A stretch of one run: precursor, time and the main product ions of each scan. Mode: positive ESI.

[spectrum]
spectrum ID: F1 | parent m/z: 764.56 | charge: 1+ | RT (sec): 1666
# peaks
- x 535.280 abundance 44
- x 583.568 abundance 29
- x 696.268 abundance 29
- x 698.650 abundance 26
- x 700.367 abundance 23
- x 701.855 abundance 27
- x 704.971 abundance 33
- x 717.450 abundance 26
- x 717.988 abundance 100
- x 736.160 abundance 27

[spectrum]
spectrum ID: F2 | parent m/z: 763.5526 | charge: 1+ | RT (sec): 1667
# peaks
- x 490.677 abundance 19
- x 517.086 abundance 20
- x 551.253 abundance 37
- x 560.047 abundance 37
- x 570.331 abundance 30
- x 611.182 abundance 28
- x 627.068 abundance 22
- x 678.066 abundance 19
- x 704.953 abundance 39
- x 716.704 abundance 100

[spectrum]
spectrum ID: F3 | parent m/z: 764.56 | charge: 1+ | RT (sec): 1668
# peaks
- x 480.918 abundance 57
- x 560.150 abundance 43
- x 561.238 abundance 51
- x 585.433 abundance 54
- x 638.271 abundance 75
- x 705.328 abundance 74
- x 717.737 abundance 100
- x 718.620 abundance 50
- x 719.749 abundance 91
- x 726.547 abundance 74

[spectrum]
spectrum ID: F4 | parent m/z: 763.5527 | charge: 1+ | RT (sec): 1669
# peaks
- x 535.327 abundance 68
- x 536.521 abundance 100
- x 552.186 abundance 50
- x 602.914 abundance 73
- x 608.364 abundance 50
- x 662.595 abundance 61
- x 703.568 abundance 100
- x 717.302 abundance 79
- x 718.688 abundance 89
- x 725.888 abundance 72

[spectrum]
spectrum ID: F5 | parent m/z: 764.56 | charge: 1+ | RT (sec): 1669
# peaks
- x 418.102 abundance 50
- x 602.328 abundance 56
- x 638.787 abundance 48
- x 696.823 abundance 100
- x 698.824 abundance 49
- x 704.254 abundance 46
- x 705.452 abundance 96
- x 718.654 abundance 50
- x 719.382 abundance 83
- x 733.299 abundance 98

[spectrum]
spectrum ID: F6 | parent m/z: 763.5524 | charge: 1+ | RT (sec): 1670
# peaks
- x 489.203 abundance 34
- x 535.424 abundance 47
- x 536.089 abundance 97
- x 551.223 abundance 32
- x 566.617 abundance 20
- x 610.653 abundance 26
- x 648.891 abundance 22
- x 695.729 abundance 48
- x 716.633 abundance 26
- x 717.372 abundance 100

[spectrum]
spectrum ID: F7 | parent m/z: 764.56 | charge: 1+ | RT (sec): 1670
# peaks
- x 389.079 abundance 41
- x 477.156 abundance 54
- x 486.153 abundance 42
- x 495.484 abundance 42
- x 537.125 abundance 100
- x 628.084 abundance 41
- x 638.361 abundance 60
- x 676.223 abundance 41
- x 705.510 abundance 39
- x 718.974 abundance 100

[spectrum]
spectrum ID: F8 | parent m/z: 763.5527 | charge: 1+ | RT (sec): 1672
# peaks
- x 403.156 abundance 27
- x 490.903 abundance 31
- x 534.395 abundance 28
- x 536.322 abundance 33
- x 630.477 abundance 29
- x 670.296 abundance 28
- x 694.508 abundance 35
- x 695.494 abundance 30
- x 716.763 abundance 100
- x 729.685 abundance 53

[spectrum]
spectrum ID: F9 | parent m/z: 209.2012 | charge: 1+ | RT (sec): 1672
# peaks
- x 127.112 abundance 100
- x 166.961 abundance 6
- x 167.982 abundance 8

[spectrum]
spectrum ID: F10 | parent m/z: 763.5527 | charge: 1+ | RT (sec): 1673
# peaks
- x 490.681 abundance 52
- x 516.257 abundance 58
- x 535.376 abundance 82
- x 536.211 abundance 100
- x 536.786 abundance 66
- x 643.478 abundance 56
- x 676.881 abundance 56
- x 694.933 abundance 100
- x 699.305 abundance 90
- x 735.449 abundance 52

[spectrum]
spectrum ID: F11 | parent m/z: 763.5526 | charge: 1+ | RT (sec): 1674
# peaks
- x 412.853 abundance 62
- x 422.794 abundance 60
- x 536.305 abundance 100
- x 552.245 abundance 44
- x 558.867 abundance 39
- x 595.769 abundance 58
- x 693.834 abundance 79
- x 696.255 abundance 65
- x 703.667 abundance 76
- x 717.489 abundance 62

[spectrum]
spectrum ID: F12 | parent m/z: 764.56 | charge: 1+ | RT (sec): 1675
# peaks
- x 278.948 abundance 67
- x 583.151 abundance 75
- x 598.216 abundance 67
- x 680.025 abundance 100
- x 689.518 abundance 67
- x 695.875 abundance 44
- x 707.139 abundance 71
- x 717.305 abundance 94
- x 719.315 abundance 98
- x 734.282 abundance 93

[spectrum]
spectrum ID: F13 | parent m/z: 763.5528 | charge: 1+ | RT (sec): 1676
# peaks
- x 354.841 abundance 36
- x 508.896 abundance 44
- x 535.432 abundance 30
- x 536.471 abundance 94
- x 568.035 abundance 30
- x 681.763 abundance 37
- x 694.387 abundance 55
- x 695.083 abundance 37
- x 695.781 abundance 99
- x 716.632 abundance 100

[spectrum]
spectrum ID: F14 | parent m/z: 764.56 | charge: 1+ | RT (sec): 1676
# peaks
- x 490.274 abundance 39
- x 492.932 abundance 35
- x 563.141 abundance 44
- x 609.270 abundance 81
- x 637.077 abundance 42
- x 651.797 abundance 52
- x 699.227 abundance 37
- x 705.743 abundance 100
- x 717.554 abundance 70
- x 727.745 abundance 79

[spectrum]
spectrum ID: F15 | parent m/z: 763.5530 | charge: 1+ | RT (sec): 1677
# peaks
- x 306.204 abundance 37
- x 423.700 abundance 100
- x 536.429 abundance 74
- x 628.288 abundance 59
- x 643.564 abundance 57
- x 694.387 abundance 93
- x 695.065 abundance 45
- x 705.784 abundance 59
- x 716.813 abundance 69
- x 717.452 abundance 36

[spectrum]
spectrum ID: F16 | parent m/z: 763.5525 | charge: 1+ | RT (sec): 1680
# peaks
- x 499.469 abundance 21
- x 536.400 abundance 93
- x 537.708 abundance 28
- x 560.061 abundance 22
- x 628.130 abundance 23
- x 661.663 abundance 21
- x 694.614 abundance 100
- x 699.277 abundance 20
- x 716.886 abundance 18
- x 717.789 abundance 17

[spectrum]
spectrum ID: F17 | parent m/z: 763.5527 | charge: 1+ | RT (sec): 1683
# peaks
- x 480.963 abundance 69
- x 535.328 abundance 33
- x 590.380 abundance 56
- x 677.724 abundance 58
- x 678.604 abundance 41
- x 696.726 abundance 42
- x 704.341 abundance 100
- x 716.576 abundance 73
- x 717.516 abundance 42
- x 736.325 abundance 34

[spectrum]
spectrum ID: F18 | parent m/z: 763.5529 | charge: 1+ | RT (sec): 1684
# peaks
- x 482.322 abundance 31
- x 536.363 abundance 50
- x 553.271 abundance 55
- x 626.476 abundance 45
- x 636.452 abundance 43
- x 641.406 abundance 64
- x 656.349 abundance 65
- x 694.670 abundance 76
- x 716.829 abundance 100
- x 717.500 abundance 37

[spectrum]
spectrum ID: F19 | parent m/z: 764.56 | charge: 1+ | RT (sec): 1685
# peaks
- x 311.326 abundance 29
- x 627.925 abundance 37
- x 628.868 abundance 33
- x 660.765 abundance 53
- x 691.671 abundance 30
- x 696.321 abundance 36
- x 704.724 abundance 71
- x 717.099 abundance 92
- x 717.745 abundance 100
- x 728.824 abundance 30

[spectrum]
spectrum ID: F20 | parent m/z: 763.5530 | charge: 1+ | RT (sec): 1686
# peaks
- x 506.832 abundance 42
- x 553.148 abundance 29
- x 562.261 abundance 68
- x 569.098 abundance 45
- x 626.524 abundance 60
- x 627.518 abundance 46
- x 678.781 abundance 39
- x 693.998 abundance 32
- x 716.825 abundance 100
- x 718.295 abundance 43

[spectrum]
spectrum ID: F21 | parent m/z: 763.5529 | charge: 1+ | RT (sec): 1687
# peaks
- x 354.765 abundance 45
- x 447.995 abundance 42
- x 536.474 abundance 71
- x 559.866 abundance 62
- x 596.733 abundance 40
- x 626.654 abundance 56
- x 636.947 abundance 74
- x 695.148 abundance 100
- x 695.982 abundance 51
- x 718.176 abundance 52

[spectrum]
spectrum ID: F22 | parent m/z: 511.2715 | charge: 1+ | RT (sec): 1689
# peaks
- x 216.920 abundance 45
- x 375.037 abundance 81
- x 386.173 abundance 70
- x 442.437 abundance 100
- x 443.341 abundance 69
- x 450.979 abundance 44
- x 453.410 abundance 61
- x 455.322 abundance 47
- x 464.555 abundance 87
- x 465.959 abundance 84

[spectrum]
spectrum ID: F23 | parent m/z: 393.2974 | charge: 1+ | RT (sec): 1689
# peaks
- x 149.010 abundance 100
- x 150.184 abundance 58
- x 151.000 abundance 23
- x 166.936 abundance 16
- x 224.960 abundance 21
- x 255.795 abundance 19
- x 312.281 abundance 24
- x 319.009 abundance 17
- x 347.936 abundance 18
- x 348.981 abundance 20

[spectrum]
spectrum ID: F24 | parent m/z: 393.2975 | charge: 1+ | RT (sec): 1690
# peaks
- x 149.015 abundance 100
- x 150.089 abundance 42
- x 221.054 abundance 21
- x 275.857 abundance 40
- x 325.059 abundance 23
- x 336.132 abundance 26
- x 345.081 abundance 23
- x 352.135 abundance 43
- x 360.215 abundance 32
- x 361.167 abundance 32

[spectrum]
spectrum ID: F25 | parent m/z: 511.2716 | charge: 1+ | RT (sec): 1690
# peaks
- x 239.087 abundance 37
- x 247.984 abundance 32
- x 386.374 abundance 29
- x 405.904 abundance 32
- x 426.709 abundance 100
- x 464.157 abundance 67
- x 465.146 abundance 88
- x 465.884 abundance 42
- x 467.506 abundance 52
- x 469.288 abundance 32

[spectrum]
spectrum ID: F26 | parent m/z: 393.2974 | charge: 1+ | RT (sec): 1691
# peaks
- x 149.092 abundance 100
- x 150.063 abundance 68
- x 167.075 abundance 30
- x 257.160 abundance 19
- x 266.762 abundance 19
- x 278.965 abundance 25
- x 279.988 abundance 38
- x 326.026 abundance 16
- x 347.057 abundance 41
- x 352.053 abundance 75

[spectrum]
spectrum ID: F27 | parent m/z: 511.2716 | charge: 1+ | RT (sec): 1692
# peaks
- x 386.128 abundance 17
- x 390.914 abundance 14
- x 442.018 abundance 39
- x 442.813 abundance 100
- x 443.928 abundance 35
- x 453.392 abundance 19
- x 455.395 abundance 22
- x 469.471 abundance 15
- x 471.178 abundance 20
- x 475.406 abundance 16

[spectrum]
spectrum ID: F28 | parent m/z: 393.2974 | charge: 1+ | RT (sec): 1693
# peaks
- x 149.026 abundance 100
- x 150.189 abundance 62
- x 241.011 abundance 53
- x 302.252 abundance 24
- x 322.210 abundance 24
- x 325.084 abundance 78
- x 333.240 abundance 30
- x 352.005 abundance 38
- x 360.014 abundance 33
- x 361.348 abundance 39

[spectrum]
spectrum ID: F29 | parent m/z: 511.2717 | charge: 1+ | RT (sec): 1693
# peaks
- x 304.734 abundance 22
- x 354.816 abundance 32
- x 371.179 abundance 28
- x 437.969 abundance 32
- x 441.151 abundance 21
- x 441.954 abundance 46
- x 442.739 abundance 37
- x 443.824 abundance 75
- x 465.821 abundance 100
- x 470.028 abundance 42

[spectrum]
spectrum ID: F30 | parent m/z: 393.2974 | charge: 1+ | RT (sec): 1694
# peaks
- x 148.982 abundance 100
- x 150.095 abundance 46
- x 155.133 abundance 24
- x 280.077 abundance 56
- x 280.874 abundance 32
- x 285.072 abundance 27
- x 322.881 abundance 29
- x 346.975 abundance 69
- x 352.028 abundance 30
- x 361.446 abundance 28

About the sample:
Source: Thalassiosira pseudonana
Acquired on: Thermo Scientific LTQ FT Ultra
Method: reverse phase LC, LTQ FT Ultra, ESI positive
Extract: 90:10 water:acetonitrile
Study: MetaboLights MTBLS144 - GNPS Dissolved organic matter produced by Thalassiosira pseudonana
